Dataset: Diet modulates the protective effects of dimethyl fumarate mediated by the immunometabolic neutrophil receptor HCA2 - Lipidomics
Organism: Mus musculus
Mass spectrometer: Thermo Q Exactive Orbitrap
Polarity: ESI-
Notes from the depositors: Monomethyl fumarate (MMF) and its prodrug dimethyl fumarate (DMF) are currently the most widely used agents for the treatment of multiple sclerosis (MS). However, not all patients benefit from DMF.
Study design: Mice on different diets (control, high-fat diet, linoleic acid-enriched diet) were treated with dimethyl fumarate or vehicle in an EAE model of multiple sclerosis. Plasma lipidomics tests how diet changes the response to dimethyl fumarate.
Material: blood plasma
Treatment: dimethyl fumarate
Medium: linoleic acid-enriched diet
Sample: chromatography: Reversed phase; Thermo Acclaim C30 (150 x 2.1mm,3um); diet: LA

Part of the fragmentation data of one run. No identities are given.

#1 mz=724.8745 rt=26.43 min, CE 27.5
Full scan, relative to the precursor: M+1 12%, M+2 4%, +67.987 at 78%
{"Mz": [91.974, 112.987, 213.959, 229.197, 248.960, 291.354, 400.070], "h": [10000, 6367, 2981, 3286, 3542, 3367, 3542]}

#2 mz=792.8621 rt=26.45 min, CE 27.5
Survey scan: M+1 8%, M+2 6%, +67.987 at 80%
{"Mz": [91.978, 92.871, 112.988, 114.858, 123.957, 248.962, 339.869, 620.711, 721.383], "h": [10000, 3259, 6064, 3479, 2971, 7617, 3516, 3250, 3831]}

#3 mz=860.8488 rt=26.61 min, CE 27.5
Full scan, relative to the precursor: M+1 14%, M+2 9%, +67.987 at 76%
{"Mz": [74.101, 85.978, 91.975, 112.987, 228.766, 248.961, 316.946, 361.977, 362.438], "h": [1826, 1903, 10000, 4368, 1863, 5234, 2563, 2416, 2133]}

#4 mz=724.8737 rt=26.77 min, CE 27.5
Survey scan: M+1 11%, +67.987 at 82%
{"Mz": [51.952, 91.977, 112.987, 116.846, 180.975, 248.961, 717.144], "h": [3464, 10000, 5762, 3201, 5181, 6206, 3474]}

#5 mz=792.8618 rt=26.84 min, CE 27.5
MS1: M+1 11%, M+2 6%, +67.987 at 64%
{"Mz": [63.008, 91.973, 91.979, 112.988, 173.043, 248.963, 348.841, 628.720], "h": [3926, 10000, 6606, 6694, 4307, 8125, 4297, 4673]}

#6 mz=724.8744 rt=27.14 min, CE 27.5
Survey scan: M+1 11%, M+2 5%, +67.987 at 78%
{"Mz": [56.002, 57.959, 91.974, 112.987, 135.094, 169.912, 181.989, 361.996, 389.722], "h": [2522, 2386, 10000, 5518, 2964, 3284, 3374, 3599, 3169]}

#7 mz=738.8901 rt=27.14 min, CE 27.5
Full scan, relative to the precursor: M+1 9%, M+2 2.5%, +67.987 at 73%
{"Mz": [91.976, 112.987, 122.136, 155.016, 279.888, 684.670], "h": [10000, 3862, 2534, 2382, 2771, 3230]}

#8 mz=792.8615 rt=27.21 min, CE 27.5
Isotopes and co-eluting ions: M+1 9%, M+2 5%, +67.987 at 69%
{"Mz": [80.006, 91.973, 91.978, 112.940, 112.987, 180.974, 248.961, 424.365, 497.140], "h": [3899, 8999, 8403, 4875, 10000, 4900, 6792, 5259, 5444]}

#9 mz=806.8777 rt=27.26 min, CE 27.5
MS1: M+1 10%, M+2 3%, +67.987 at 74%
{"Mz": [91.973, 91.979, 112.987, 248.961, 560.393], "h": [8833, 10000, 4780, 5366, 5547]}

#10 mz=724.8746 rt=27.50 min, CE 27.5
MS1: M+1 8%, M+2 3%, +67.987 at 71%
{"Mz": [91.977, 162.836, 214.271, 248.961, 289.849, 380.660, 717.876], "h": [10000, 3252, 2625, 3186, 3159, 3450, 3242]}

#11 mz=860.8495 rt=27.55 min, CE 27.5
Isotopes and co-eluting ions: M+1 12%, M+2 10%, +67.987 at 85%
{"Mz": [91.971, 91.976, 112.987, 120.113, 248.960, 475.185, 523.939, 625.161, 724.817, 837.263], "h": [2113, 10000, 4185, 2391, 6274, 2172, 2352, 2070, 2410, 2190]}

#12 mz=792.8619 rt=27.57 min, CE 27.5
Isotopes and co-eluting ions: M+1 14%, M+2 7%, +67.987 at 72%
{"Mz": [91.977, 104.934, 112.987, 248.960], "h": [10000, 3569, 7397, 7944]}

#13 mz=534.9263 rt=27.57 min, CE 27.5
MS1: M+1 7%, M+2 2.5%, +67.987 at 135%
{"Mz": [59.463, 64.448, 71.472, 91.975, 98.718, 107.745, 112.679, 112.987, 115.486], "h": [3423, 3577, 3943, 10000, 4385, 3828, 4487, 6597, 3772]}

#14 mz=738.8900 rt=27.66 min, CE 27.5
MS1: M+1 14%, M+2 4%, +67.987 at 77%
{"Mz": [69.055, 91.975, 112.987, 305.358], "h": [2313, 10000, 3503, 2566]}

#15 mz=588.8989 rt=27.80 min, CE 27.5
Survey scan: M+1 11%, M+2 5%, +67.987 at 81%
{"Mz": [55.043, 91.973, 91.978, 112.987, 234.937, 248.961, 389.944, 467.768, 518.894, 549.781], "h": [1829, 3079, 4246, 10000, 2151, 4307, 2023, 2202, 2068, 2263]}

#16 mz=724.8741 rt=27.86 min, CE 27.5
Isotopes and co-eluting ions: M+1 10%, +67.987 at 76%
{"Mz": [73.981, 91.976, 112.987, 248.960, 250.127], "h": [1990, 10000, 5718, 4099, 2383]}

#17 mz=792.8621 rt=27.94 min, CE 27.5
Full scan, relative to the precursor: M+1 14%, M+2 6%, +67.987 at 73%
{"Mz": [91.973, 91.978, 112.987, 155.039, 248.962, 383.691, 410.915, 558.896, 590.350, 749.765], "h": [5156, 5967, 10000, 3948, 9155, 4514, 4180, 4631, 4629, 4060]}

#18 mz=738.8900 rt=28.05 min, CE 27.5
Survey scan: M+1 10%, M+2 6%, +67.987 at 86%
{"Mz": [58.071, 60.002, 73.913, 91.976, 112.987], "h": [1512, 1635, 1599, 10000, 2042]}

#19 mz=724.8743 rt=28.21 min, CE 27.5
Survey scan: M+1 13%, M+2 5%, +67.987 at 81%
{"Mz": [91.975, 112.987, 120.048, 180.974, 235.023, 248.961, 400.828], "h": [10000, 4199, 2693, 2961, 2935, 3435, 2812]}

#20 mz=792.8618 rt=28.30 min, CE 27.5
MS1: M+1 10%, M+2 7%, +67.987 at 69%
{"Mz": [91.973, 91.978, 112.987, 139.154, 248.961, 335.159, 393.028, 419.770, 624.493, 778.608], "h": [3821, 8853, 8555, 3928, 10000, 3567, 3347, 3379, 3743, 3787]}

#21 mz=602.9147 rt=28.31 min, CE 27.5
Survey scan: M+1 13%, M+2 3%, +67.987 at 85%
{"Mz": [91.972, 91.977, 112.987, 167.903, 371.981, 476.936, 523.623], "h": [7314, 10000, 6123, 4062, 4822, 4514, 4509]}

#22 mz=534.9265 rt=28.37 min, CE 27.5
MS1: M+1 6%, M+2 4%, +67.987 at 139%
{"Mz": [60.991, 91.974, 112.987, 146.952, 169.106, 262.122], "h": [2817, 10000, 5264, 4094, 3447, 4097]}

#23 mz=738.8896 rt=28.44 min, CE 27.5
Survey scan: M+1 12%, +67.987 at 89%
{"Mz": [57.974, 91.976, 112.987, 114.015, 345.734, 453.004, 643.820], "h": [1968, 10000, 4568, 2483, 2383, 2517, 2620]}

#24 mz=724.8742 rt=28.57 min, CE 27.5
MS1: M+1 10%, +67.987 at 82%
{"Mz": [91.976, 112.987, 133.893, 153.921, 175.170, 248.962, 389.243, 401.781, 633.678], "h": [10000, 5195, 2539, 2350, 2527, 4756, 2551, 2688, 3176]}

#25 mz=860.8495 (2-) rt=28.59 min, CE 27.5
{"Mz": [248.961, 316.948, 435.086, 451.444, 497.107, 558.679, 795.088, 950.429, 1466.802, 1552.808], "h": [9805, 10000, 2649, 2372, 2441, 2494, 2720, 2695, 3186, 3223]}

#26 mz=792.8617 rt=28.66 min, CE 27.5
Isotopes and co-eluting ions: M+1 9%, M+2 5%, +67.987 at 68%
{"Mz": [74.937, 91.973, 112.988, 233.804, 248.962], "h": [3892, 10000, 8838, 4026, 6978]}

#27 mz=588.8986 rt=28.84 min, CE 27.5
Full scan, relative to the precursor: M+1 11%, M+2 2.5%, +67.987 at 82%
{"Mz": [91.971, 91.977, 112.987, 172.082, 180.974, 220.207, 242.138, 248.962, 352.740, 533.641], "h": [5234, 9795, 10000, 2510, 4045, 2374, 2362, 2981, 2377, 2559]}

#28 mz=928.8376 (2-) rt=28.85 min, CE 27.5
{"Mz": [169.165, 180.973, 248.962, 297.959, 316.948, 384.935, 614.202, 627.582, 983.933, 1018.278], "h": [1737, 1929, 9502, 1689, 10000, 4768, 1979, 2275, 2744, 2365]}

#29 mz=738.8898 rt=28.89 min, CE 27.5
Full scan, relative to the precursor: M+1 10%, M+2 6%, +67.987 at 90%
{"Mz": [77.997, 91.972, 91.977, 125.120, 135.937, 361.743, 414.022], "h": [2416, 2620, 10000, 2457, 3074, 3108, 3174]}

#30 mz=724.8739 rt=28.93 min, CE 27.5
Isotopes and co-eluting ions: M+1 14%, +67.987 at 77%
{"Mz": [53.948, 73.049, 91.975, 112.988, 248.960, 373.008], "h": [2157, 2179, 10000, 3513, 4978, 2747]}
